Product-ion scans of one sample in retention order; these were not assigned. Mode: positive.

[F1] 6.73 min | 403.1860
80.0124 36
142.0912 45
149.0244 41
152.0540 57
159.1221 50
178.0876 100
191.0656 38
196.1664 36
211.0882 36
218.9184 39
220.1090 41
241.0915 45
282.1266 38
285.2502 47
291.2224 62
293.1117 38
301.1717 39
304.2099 41
305.1687 54
313.2309 96
329.2074 38
339.0091 70
356.1034 51
361.2577 54
362.1923 65
362.2169 38
362.2403 72
363.1804 43

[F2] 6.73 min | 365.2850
100.1088 13
100.1146 12
111.0526 16
112.1096 100
112.1171 69
114.0213 9
147.1278 14
149.1070 10
157.0608 9
184.0671 26
195.1108 15
204.1910 10
205.1279 10
209.1237 10
225.1109 10
231.1071 14
235.0932 14
237.1195 16
248.1374 11
254.2243 16
257.1212 17
269.2332 20
305.1004 18
305.2187 15
306.2065 17
323.1411 12
324.1160 16
330.2241 11

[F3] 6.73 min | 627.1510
114.9614 21
162.0349 14
189.0602 28
207.0619 39
228.1698 14
229.0384 63
229.0496 100
229.0621 26
257.1592 21
265.1077 74
274.0723 16
285.0929 13
362.7303 14
364.2025 16
375.1013 19
403.1041 35
421.1239 19
423.1885 15
440.1302 20
498.6764 30
508.4669 19
513.3774 18
528.1401 17
546.2722 19
569.7822 17
577.1116 19
581.2736 22
609.1712 51

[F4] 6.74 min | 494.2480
97.1008 15
112.1093 20
112.1155 29
172.1109 17
192.0299 18
210.0730 16
234.1244 22
239.1885 18
246.1411 25
266.2265 15
267.0655 15
292.1895 31
348.2209 40
353.6887 30
359.9228 19
365.2792 43
367.2765 16
370.2993 25
379.3011 20
395.1114 16
396.2222 18
414.2188 17
421.2126 19
435.2285 22
453.1095 100
453.1245 49
454.1178 18
480.3575 22

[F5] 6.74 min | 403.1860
73.0336 52
98.0679 55
99.0458 80
121.0432 52
145.0969 50
150.0790 66
157.0624 71
204.1051 54
221.1624 50
224.1382 91
233.0760 52
233.1141 66
239.0542 87
257.1151 84
258.1884 54
262.1786 70
268.2081 57
271.1240 66
276.1400 87
276.1536 50
321.1720 100
322.1227 98
327.1854 59
339.0014 86
373.2330 71
385.1259 68
386.1229 93
393.2732 57

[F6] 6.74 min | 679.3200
133.1074 5
146.0612 51
146.0724 19
147.0686 5
177.1259 10
220.1677 8
233.0925 96
234.0948 4
234.1104 4
248.1685 11
249.0937 5
266.1774 7
269.1144 11
270.1121 5
282.1100 17
367.2479 5
369.1521 14
386.1728 5
393.2209 9
396.1584 5
407.1263 8
414.1660 100
414.1908 10
415.1641 19
415.1809 10
415.2276 11
508.0407 5
679.3252 10

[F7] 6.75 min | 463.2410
90.0649 28
101.0408 46
114.0976 44
155.1331 32
168.0509 35
183.1806 28
210.1536 61
220.0968 40
223.1264 27
224.1449 29
243.1397 80
247.2114 29
250.1572 60
270.2119 60
273.0875 29
283.0705 31
283.1142 28
342.0050 100
349.1788 39
364.1428 40
377.1822 92
382.2497 29
415.8453 41
422.1561 40
423.1813 38
428.2995 31
430.2682 43
446.3162 41

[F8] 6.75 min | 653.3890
143.1089 54
144.1020 40
158.0964 65
207.1266 43
287.1719 51
287.1812 94
306.6960 65
330.1328 55
371.0154 33
389.2047 58
390.2696 43
409.1925 49
467.1635 44
484.7597 100
501.2530 71
519.0754 33
535.6704 35
543.2955 51
557.3093 39
572.3122 38
575.3688 48
579.1262 82
594.3548 38
606.7371 56
612.1568 39
613.3203 55
617.3654 43
639.3884 33

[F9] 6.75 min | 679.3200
118.0683 4
120.0827 7
146.0594 32
146.0672 10
147.0699 3
177.1286 8
205.0988 9
220.1708 15
233.0941 100
234.0942 6
234.1074 5
248.1639 18
248.1783 4
249.0964 4
251.0992 3
266.1762 6
269.1027 4
269.1160 4
270.1144 4
287.1751 4
369.1410 13
396.1534 4
397.1450 3
414.1659 99
415.1640 15
594.2906 5
661.3062 4
679.3124 9

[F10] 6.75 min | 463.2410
95.0850 36
115.0917 19
136.0745 20
149.0249 29
179.1192 31
197.0756 25
197.1707 25
207.0686 29
220.1812 19
251.0514 25
263.2021 21
268.1059 19
279.1251 29
292.1053 27
295.0630 25
297.0499 31
301.1548 26
323.2483 32
335.2248 29
345.1642 19
348.1932 31
365.1534 24
403.2633 100
415.8013 19
418.1616 24
419.2804 19
445.1988 21
445.2587 62

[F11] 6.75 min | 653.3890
219.1277 61
255.2123 38
265.2267 83
276.2711 70
287.1785 66
291.1248 49
297.1884 41
337.2578 38
359.1940 37
375.2035 100
389.2035 92
435.1550 37
460.1908 56
472.8275 37
473.1063 44
476.2074 41
481.2685 42
484.7363 46
488.2676 52
550.2766 41
558.2015 37
609.3769 44
613.3048 87
613.8104 62
635.4741 70
637.4955 58
645.5079 89
647.7960 39

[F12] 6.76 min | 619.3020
152.1078 100
153.1096 10
180.1004 60
180.1112 19
181.1073 8
248.1348 6
287.1754 52
299.1454 9
325.1611 11
340.2585 7
342.2470 6
357.1757 6
367.1793 6
372.6631 10
410.6911 7
414.2269 7
448.2206 6
453.2216 7
488.2944 8
494.2415 7
496.9475 15
512.2551 7
519.0099 7
542.6165 7
567.2187 10
573.2903 8
595.7338 6
619.2933 36

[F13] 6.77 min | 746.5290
207.0750 2
297.1379 1
301.1363 2
329.1425 1
345.1898 1
383.1299 1
395.1446 1
439.2625 1
446.2157 1
483.1571 2
483.3331 1
523.2496 1
540.2949 1
549.1099 1
556.8998 2
574.3657 1
587.2850 1
589.3070 2
595.3201 1
606.2548 2
627.3301 2
653.1753 2
674.2195 1
697.3264 3
707.3053 2
729.3383 2
730.2407 1
746.5389 100

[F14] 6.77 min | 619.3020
83.0515 39
97.0312 7
133.0613 8
133.0897 22
152.1042 91
152.1115 78
152.1260 19
170.1246 14
180.1029 100
243.1187 8
287.1631 9
287.1761 32
325.1465 15
325.1612 24
329.1431 20
353.2297 7
379.8111 21
409.7491 17
411.2549 10
419.7274 10
438.2326 10
512.2061 8
527.2983 18
583.3353 8
597.8233 8
601.1445 17
603.2138 17
611.3761 12

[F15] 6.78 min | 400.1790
83.0899 32
99.0493 51
114.0969 43
121.0301 39
137.0993 23
189.1263 22
200.0631 22
204.1375 23
213.0554 27
216.1199 25
243.0078 23
247.1016 27
265.1061 26
268.1493 23
297.1258 48
301.1391 52
304.2512 43
321.1180 36
322.0125 25
326.2882 41
355.2927 32
359.1904 53
360.1808 50
368.1909 41
372.2169 26
373.1515 29
382.2328 29
400.1776 100

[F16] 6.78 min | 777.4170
99.0422 4
99.0510 1
103.0829 2
120.0843 3
143.1089 2
145.0534 2
177.1113 2
184.0758 1
261.1222 2
312.1744 2
399.2323 1
414.2019 2
443.1566 4
461.1986 5
497.2361 2
514.2695 2
519.3308 2
586.0733 1
607.3184 1
615.2888 1
633.7916 2
635.8933 4
654.3598 2
673.0287 2
730.2523 1
760.3763 2
761.4603 3
777.4216 100

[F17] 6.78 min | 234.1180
94.0387 5
96.0468 4
109.0667 28
135.0450 100
136.0447 4
148.0314 3
150.0974 3
152.0753 10

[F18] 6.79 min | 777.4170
74.0644 3
89.0484 3
99.0478 4
177.1157 2
337.1850 6
369.0570 2
371.2298 2
403.3019 3
420.0461 6
420.9702 3
425.2271 4
452.0473 3
464.1878 2
479.0670 3
507.3130 2
514.3098 3
642.2326 2
649.5071 4
698.4769 3
704.8913 3
705.5176 3
705.7159 3
735.2969 3
760.3535 3
760.9091 4
761.4343 4
761.4667 8
777.4205 100

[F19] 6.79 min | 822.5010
89.0639 7
99.0458 20
117.0524 9
133.0915 17
219.1222 7
231.1613 19
259.1660 12
275.1830 13
277.1838 7
293.1559 9
337.1908 22
343.1803 6
407.6746 8
421.7729 7
498.9379 9
537.1635 7
567.2690 7
666.7734 7
712.4113 11
725.8052 6
730.7785 7
761.4495 10
762.3439 13
805.4258 9
805.4816 100
806.4847 62
813.3995 7
822.5015 66

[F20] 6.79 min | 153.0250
63.0223 10
70.9458 5
77.0395 22
81.0350 5
82.0445 23
82.0510 20
91.0620 6
92.0455 11
99.9543 6
110.0363 100
111.0347 5
125.0368 5
126.9652 11
127.0515 7
127.0575 5
138.0305 25
139.0383 5
151.0547 5

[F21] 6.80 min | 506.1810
149.0236 50
207.0650 55
207.0738 17
208.0670 4
265.1085 100
266.1144 13
400.7143 3

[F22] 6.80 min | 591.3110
133.0879 34
135.0822 33
136.0456 81
140.0768 29
159.1252 31
163.0342 29
171.0963 36
231.0816 30
231.1776 29
236.1587 29
264.0614 35
295.1143 41
307.2127 41
330.2123 41
341.1382 36
355.1497 33
365.1239 45
433.2574 34
435.1324 37
453.2642 33
475.3048 54
481.7157 34
519.4108 41
551.1285 100
574.3243 30
576.4011 35
582.8006 31
582.9066 59

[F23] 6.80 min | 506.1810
138.0634 3
149.0244 39
207.0652 66
208.0654 5
265.1087 100
266.1056 4
266.1147 8
446.1390 5

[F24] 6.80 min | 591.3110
89.0661 12
159.0224 12
240.1834 10
241.1949 10
253.1853 11
274.1899 12
286.1916 34
302.0783 13
314.0420 17
341.0455 14
379.1979 16
393.7652 10
409.7815 11
461.2887 20
463.2089 18
476.2121 26
476.2489 11
493.2621 10
493.3152 11
494.2649 14
529.3552 11
532.1754 11
537.3040 17
551.1113 42
551.1266 18
569.3286 11
575.2408 13
591.3146 100

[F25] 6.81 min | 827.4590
352.1906 1
453.1729 1
466.2428 1
467.1671 1
469.3840 1
504.3156 1
580.2341 1
690.0009 1
814.3120 1
827.4579 100

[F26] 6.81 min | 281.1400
82.0186 57
105.0681 87
107.0922 51
109.0696 100
119.0965 82
122.9973 57
124.0404 59
133.0667 90
134.9740 41
135.0723 56
148.0812 70
148.1192 82
153.0973 39
155.0820 59
171.0934 39
172.1199 46
176.0449 39
178.1362 67
183.1120 41
189.0952 70
193.0882 49
195.0160 46
195.1152 74
200.1300 41
205.1577 43
211.1306 49
239.1325 39
253.1162 46

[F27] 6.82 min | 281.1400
91.0560 24
105.0732 26
106.0671 26
110.1056 24
122.1085 29
123.0139 21
132.0453 27
134.1068 21
135.0855 49
135.1278 79
137.1069 68
148.0438 100
153.0875 22
155.0059 44
180.0602 42
183.0111 21
185.1011 22
193.1017 21
195.0830 22
198.0345 22
199.1173 28
202.0516 40
211.1427 28
220.1235 20
235.1290 21
235.1714 21
239.1153 28
254.1540 20

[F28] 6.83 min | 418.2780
100.1154 24
125.0979 16
184.1702 23
186.0984 21
189.0618 23
195.1371 13
212.1296 23
254.2085 13
256.1707 32
273.1963 20
274.1814 52
274.1932 27
278.2317 17
284.1637 46
285.1658 18
289.1286 18
291.2069 82
301.1808 17
301.1953 86
302.1725 100
302.1865 68
303.1794 24
319.2020 100
320.2128 24
337.2480 16
360.2238 16
383.2795 28
401.2858 74

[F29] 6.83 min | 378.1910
81.0761 35
90.0643 34
135.0793 32
137.0867 34
149.0318 29
163.0571 44
163.1234 47
182.1537 43
189.1019 43
209.1253 27
211.1830 38
223.1661 51
230.1167 41
234.1070 46
236.1325 38
239.1067 52
261.2259 35
277.0532 41
278.1564 83
280.1365 45
289.1788 28
295.2106 28
296.2184 28
326.1006 100
337.1467 47
361.1440 29
361.2157 34
361.2444 39

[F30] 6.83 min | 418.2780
135.1278 14
141.0612 13
150.0838 12
164.1049 12
166.1261 24
193.1226 13
198.1525 22
214.1476 13
247.0601 13
256.1087 12
274.1806 81
281.9736 28
284.1672 29
291.1564 13
291.2097 61
301.1899 83
302.1767 100
319.2020 46
320.2051 15
331.2261 14
336.2283 20
373.2757 15
377.1306 14
378.2346 22
383.2767 27
401.1964 28
401.2554 12
401.2774 21

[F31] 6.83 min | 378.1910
87.0528 35
107.0847 34
121.0687 33
133.0852 29
136.0894 68
145.1016 49
149.0212 41
149.0904 41
161.1360 35
169.1338 72
196.1181 32
198.0535 56
223.1701 64
224.0778 33
233.0387 30
233.0966 29
239.1128 33
254.1528 61
265.1508 100
279.1696 45
280.1880 34
296.1490 38
305.2586 55
326.1212 42
333.1739 56
360.1688 85
360.2122 77
361.3005 67

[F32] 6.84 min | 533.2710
70.0622 44
89.0627 55
149.0344 88
197.1011 47
207.0615 100
241.2085 78
255.0702 52
265.1050 58
286.2224 45
301.2435 56
338.2754 67
341.6729 69
346.1934 69
361.7881 44
399.2147 45
400.2066 100
432.2210 45
434.7328 70
435.2067 47
452.1344 44
455.3282 73
460.8643 56
475.1284 56
477.1039 45
490.2565 72
491.7713 50
504.7772 56
524.3092 71

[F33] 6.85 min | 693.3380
146.0601 30
182.0796 11
217.1118 14
219.1106 19
220.1747 9
230.1062 10
247.1098 100
247.1245 13
247.1814 17
298.0551 9
309.1270 10
359.1255 11
393.1027 9
393.2156 11
411.2322 11
428.1866 89
429.1841 9
450.2350 11
460.2557 10
465.2703 9
595.2933 10
598.3227 12
603.3185 14
612.1938 15
616.4601 11
635.2587 10
676.3460 13
693.3427 26

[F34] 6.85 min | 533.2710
109.1008 40
135.0859 46
144.0778 35
181.1090 31
207.0650 42
234.2023 30
265.1192 41
289.1585 30
289.2471 51
317.1104 37
319.1117 31
355.1367 29
358.1485 45
361.1443 28
388.2250 40
418.6935 100
435.3372 31
446.7948 29
455.2149 57
486.1657 30
492.2223 38
504.2795 79
504.7811 57
506.1011 44
512.2775 36
516.2960 54
524.2921 40
524.7945 60

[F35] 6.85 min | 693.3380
59.0479 9
146.0670 17
177.1301 11
205.1734 10
220.1700 19
228.2001 21
247.1093 100
248.1171 24
266.1756 9
283.1338 17
284.1217 12
361.1796 16
383.1668 10
412.2348 21
412.2443 11
415.2546 9
428.1855 76
429.2054 16
498.7206 9
650.3145 9
654.8385 9
669.3326 9
675.3447 13
676.2991 11
676.3708 14
676.4621 18
685.3365 12
688.0549 13

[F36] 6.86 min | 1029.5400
309.1167 4
405.3479 9
406.3548 4
423.3604 100
424.3669 26
527.3740 8
528.3809 5
581.3816 16
599.3922 6
721.4203 4
883.4686 6
884.4711 4

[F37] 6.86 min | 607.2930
86.0953 23
86.1016 19
118.0701 24
120.0880 20
146.0601 58
146.0671 23
147.0609 35
168.1044 26
209.0922 24
210.1211 28
231.1507 50
255.1447 17
259.1418 100
259.1537 17
260.1473 31
261.0863 30
270.1267 18
313.1712 31
343.1672 21
352.1993 26
372.1840 18
407.6852 31
441.2878 24
453.1097 20
523.4037 18
567.0840 25
590.3705 19
593.8436 18

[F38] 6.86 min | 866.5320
99.0424 38
99.0492 16
113.0948 10
143.1119 25
161.0829 11
187.1492 10
205.1179 9
319.2078 9
320.2151 10
337.1806 10
371.2285 11
433.2414 11
437.1425 61
470.2603 11
479.2847 17
517.1074 21
647.4202 14
655.3706 14
655.4155 8
737.2452 11
743.2587 9
761.4832 8
775.4381 8
846.6925 10
849.3488 13
849.5107 100
850.5209 31
866.5217 34

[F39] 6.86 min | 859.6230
376.1565 2
382.9970 2
400.3637 6
407.2423 3
428.2175 2
431.2118 2
453.1162 2
531.2620 3
603.6642 3
612.3193 3
634.3331 2
663.1247 2
663.3082 3
687.8589 3
700.2675 2
758.7708 2
762.8222 2
806.4053 2
807.2783 2
819.2599 4
822.4534 3
824.2662 3
839.3229 2
840.5699 3
841.5051 4
842.3036 8
843.4308 2
859.6253 100

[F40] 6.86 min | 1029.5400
163.0642 6
309.1142 6
406.3629 3
423.3634 100
424.3625 19
527.3776 9
528.3729 4
581.3892 13
582.3981 7
599.3928 4
599.4154 5
600.3979 5
883.4868 3
884.4740 5
1029.5347 3

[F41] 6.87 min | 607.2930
118.0660 33
140.1126 27
141.0244 25
146.0594 94
168.1008 50
168.1113 25
199.1038 31
231.1507 30
249.0931 45
259.1416 100
259.1544 33
265.0964 32
275.1386 24
282.1122 26
285.1806 29
287.1753 25
307.1754 31
313.1541 32
321.1443 25
328.1140 28
398.2412 29
440.2249 38
460.2216 26
469.0887 53
527.2710 61
538.3600 37
571.3002 49
598.3073 33

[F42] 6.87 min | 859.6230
197.1232 2
227.1251 2
326.1531 2
406.1109 2
413.1333 4
415.1788 2
428.2489 4
431.2037 3
454.5205 3
509.1842 2
573.2351 2
587.1669 2
589.1786 2
602.3832 2
646.2644 2
680.4570 2
696.7562 3
717.3517 2
740.3176 2
747.8524 2
777.3547 3
787.8823 2
814.2368 2
837.3918 4
838.4434 2
842.3938 6
842.9163 2
859.6191 100

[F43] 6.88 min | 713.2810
118.0683 6
120.0805 5
146.0596 36
223.1108 6
233.0943 100
234.0915 6
234.1062 10
235.1023 6
270.1290 6
272.1441 22
300.1405 17
368.1677 5
370.1483 5
396.1576 6
407.2007 5
414.1690 79
414.1882 20
469.0795 53
469.0932 21
475.0964 5
476.1058 7
481.2809 6
495.2970 6
532.2188 7
606.4180 6
606.7477 6
673.1244 5
697.2964 5

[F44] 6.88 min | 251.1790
77.0365 8
79.0523 16
79.0595 30
83.0867 9
86.1002 7
91.0541 9
93.0675 15
100.1106 14
107.0878 17
124.1093 54
124.1188 100
125.1180 6
128.0540 9
138.0624 7
148.0320 6
152.1063 9
152.1489 9
167.0484 7
170.0996 6
208.0898 22
208.1140 13
216.1016 12
223.0420 7
223.0818 6
235.1170 6
236.1450 7
237.1442 12
237.1610 17

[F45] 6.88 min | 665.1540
149.0236 14
207.0672 68
208.0700 12
209.0784 5
242.0795 5
265.1040 35
266.1126 13
315.8633 5
327.6994 4
336.1836 5
341.0341 5
355.0811 26
369.1159 4
372.1889 7
411.0423 6
412.0428 5
413.1270 38
414.1228 9
450.1022 17
450.1211 4
469.0533 4
469.0813 100
470.0815 22
487.0801 4
509.2194 4
523.9350 6
617.0909 9
638.8456 4

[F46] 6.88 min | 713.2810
146.0610 49
188.0792 10
233.0949 100
234.1014 16
249.1054 12
269.1071 12
272.1462 10
282.1163 12
282.1285 13
295.0882 15
300.1349 43
300.1491 23
411.0381 10
414.1655 100
414.1833 39
415.1827 20
419.2072 9
440.1444 9
445.2035 13
463.1906 12
469.0646 14
469.0874 25
526.3574 11
579.2286 8
581.1425 12
656.2154 16
671.3428 10
697.4778 20

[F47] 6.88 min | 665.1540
112.1117 4
149.0226 34
149.0350 6
167.0425 4
189.0596 8
207.0695 62
208.0702 7
265.1082 47
309.0581 5
311.1021 4
329.0651 6
338.0746 4
353.0018 4
355.0801 13
356.0910 4
401.2260 4
411.0373 12
413.1129 11
413.1263 36
414.1290 7
450.1022 20
450.1246 9
469.0826 100
470.0730 4
470.0916 17
495.2721 5
617.1055 14
618.1207 4

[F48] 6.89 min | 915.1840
136.1210 4
175.1509 6
265.1145 9
265.1287 6
317.1578 4
368.9792 6
368.9900 4
413.1340 15
427.0106 24
428.0122 8
484.0533 5
485.0514 100
485.2158 8
486.0547 18
487.0720 13
663.3229 5
689.3015 7
741.8535 6
781.1029 4
838.1179 12
839.0858 4
839.1293 32
840.1308 10
869.1721 4
872.3998 4
897.1660 82
897.2001 12
898.1752 35

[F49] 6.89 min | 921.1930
107.0445 1
263.1678 2
284.0188 2
289.2045 2
391.3448 1
433.0217 2
491.0436 2
491.0766 13
491.1242 2
491.1528 1
491.2166 10
492.0748 3
492.1995 2
527.2802 1
551.2073 2
568.2954 1
568.7800 1
574.8496 2
655.2623 2
760.2720 1
763.3211 4
808.9912 2
863.1188 3
864.1858 3
872.7692 2
875.1876 1
900.7050 2
921.1915 100

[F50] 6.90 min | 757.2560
327.1440 79
328.1420 6
453.1135 100
454.1175 23
757.2557 7

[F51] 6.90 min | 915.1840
163.0730 10
413.1250 41
414.1212 10
427.0152 48
484.0490 17
485.0374 20
485.0530 53
485.0706 24
485.1733 12
485.2105 26
486.0407 18
486.0609 10
486.0762 25
486.2139 18
487.0700 17
544.1020 13
642.3010 11
839.1080 24
839.1265 63
864.2947 14
870.3480 15
895.4280 16
897.1658 100
898.1796 30
898.2354 10
898.8491 11
899.3654 11
915.1923 65

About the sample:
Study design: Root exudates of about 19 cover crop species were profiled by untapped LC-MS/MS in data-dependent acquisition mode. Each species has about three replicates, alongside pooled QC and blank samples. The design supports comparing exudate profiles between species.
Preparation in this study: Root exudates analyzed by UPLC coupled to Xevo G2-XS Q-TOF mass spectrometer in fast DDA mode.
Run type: pooled QC
Title: CoverCrop RootExudates LCMS/MS DDA
Keywords: cover crops
